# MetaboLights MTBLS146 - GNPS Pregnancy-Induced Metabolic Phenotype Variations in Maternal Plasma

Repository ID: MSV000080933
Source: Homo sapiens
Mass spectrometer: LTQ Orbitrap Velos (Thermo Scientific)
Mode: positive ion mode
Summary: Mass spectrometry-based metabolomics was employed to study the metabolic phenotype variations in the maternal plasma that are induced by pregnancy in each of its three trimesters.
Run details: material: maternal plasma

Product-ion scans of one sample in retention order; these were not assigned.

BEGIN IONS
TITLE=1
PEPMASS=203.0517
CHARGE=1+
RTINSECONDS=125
185.0714 100
143.1302 66
172.0859 52
186.2015 31
126.1328 24
100.1217 20
83.0785 11
108.8986 9
113.0424 6
157.0681 5
167.2059 3
END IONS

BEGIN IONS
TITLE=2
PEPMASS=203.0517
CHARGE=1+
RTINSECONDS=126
185.1260 100
143.0672 87
172.1643 51
133.1789 30
158.1496 29
186.1881 24
116.0614 23
131.1121 8
164.8217 8
128.1252 7
83.0056 4
170.9644 4
175.0606 4
70.0559 4
143.8262 3
END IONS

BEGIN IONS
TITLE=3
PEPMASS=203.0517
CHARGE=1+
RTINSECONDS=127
185.1076 100
143.1701 88
172.2247 81
126.1483 37
100.1306 34
175.0074 20
115.0999 18
113.0775 17
125.0319 12
150.0266 11
186.1778 10
129.0681 6
119.0928 3
128.0776 3
132.1676 3
END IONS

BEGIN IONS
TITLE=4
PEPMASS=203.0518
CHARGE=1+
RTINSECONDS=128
185.1070 100
172.1459 61
143.0016 55
158.1328 48
186.2208 13
113.0865 12
128.1228 11
174.9908 9
159.2013 6
142.1861 5
126.1344 5
183.0794 3
END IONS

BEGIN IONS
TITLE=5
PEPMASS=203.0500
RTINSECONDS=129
172.1649 100
185.1808 94
143.0897 58
126.1699 31
116.1557 18
115.0826 17
175.1090 13
125.0885 13
186.2371 12
83.0674 8
70.0956 7
160.0722 3
127.9384 3
END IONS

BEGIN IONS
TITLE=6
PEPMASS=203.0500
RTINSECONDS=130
185.0695 100
100.1166 70
172.2251 64
143.0444 61
133.1456 36
116.1357 32
125.1518 30
175.0595 15
167.0681 11
115.1205 9
171.0351 9
159.1871 9
129.0361 8
90.0866 5
144.1353 4
145.1532 4
END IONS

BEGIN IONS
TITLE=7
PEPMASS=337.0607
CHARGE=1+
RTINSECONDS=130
203.1116 100
247.1281 95
204.0342 71
279.1317 68
217.1133 66
175.1001 24
233.1009 20
221.1112 13
293.1823 13
291.1328 11
138.1087 8
132.0689 8
275.1634 7
146.0732 5
235.1427 4
160.0995 4
178.0923 4
278.1536 3
END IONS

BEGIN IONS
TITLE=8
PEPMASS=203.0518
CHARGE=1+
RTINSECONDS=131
185.1404 100
143.0903 68
172.1302 43
175.1991 40
158.2035 33
186.1983 32
159.1815 31
114.1263 12
171.1054 10
157.0580 5
102.0920 5
82.9167 5
150.1475 4
129.0868 4
END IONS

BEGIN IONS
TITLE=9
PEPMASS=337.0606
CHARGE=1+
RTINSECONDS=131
203.0999 100
247.1211 90
204.0345 69
279.1312 65
217.0930 63
175.0860 22
233.1143 19
221.1892 12
293.1395 12
291.1336 10
132.0695 7
138.1219 7
275.1068 6
178.0527 4
146.0637 4
160.1090 4
235.0981 3
END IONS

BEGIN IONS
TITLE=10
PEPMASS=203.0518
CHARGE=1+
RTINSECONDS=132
185.1180 100
143.1030 40
125.1249 38
175.0691 34
116.1298 31
172.1010 23
160.0969 16
186.0630 16
133.1367 15
131.0551 12
150.0449 11
146.1146 10
159.1556 9
188.0279 9
171.0545 9
130.1298 8
118.1542 6
183.0182 5
184.2177 3
END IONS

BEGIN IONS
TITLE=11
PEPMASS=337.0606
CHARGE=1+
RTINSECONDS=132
203.1138 100
247.1285 88
204.0453 69
279.1499 64
217.0906 60
175.1117 21
233.1095 20
293.1593 13
221.1169 12
291.1103 11
138.1269 8
132.0587 7
275.1418 6
178.0802 5
146.0761 5
160.0602 4
277.1372 3
END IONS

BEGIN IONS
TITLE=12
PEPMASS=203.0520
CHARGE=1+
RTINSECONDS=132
185.1855 100
143.0780 46
160.1843 31
175.0636 25
116.1399 23
158.1999 19
159.1198 18
186.1776 17
173.0916 11
146.0824 9
131.1341 6
157.0829 5
132.1700 5
183.9994 4
141.1393 4
129.0892 4
147.1340 4
170.9769 4
121.1191 3
END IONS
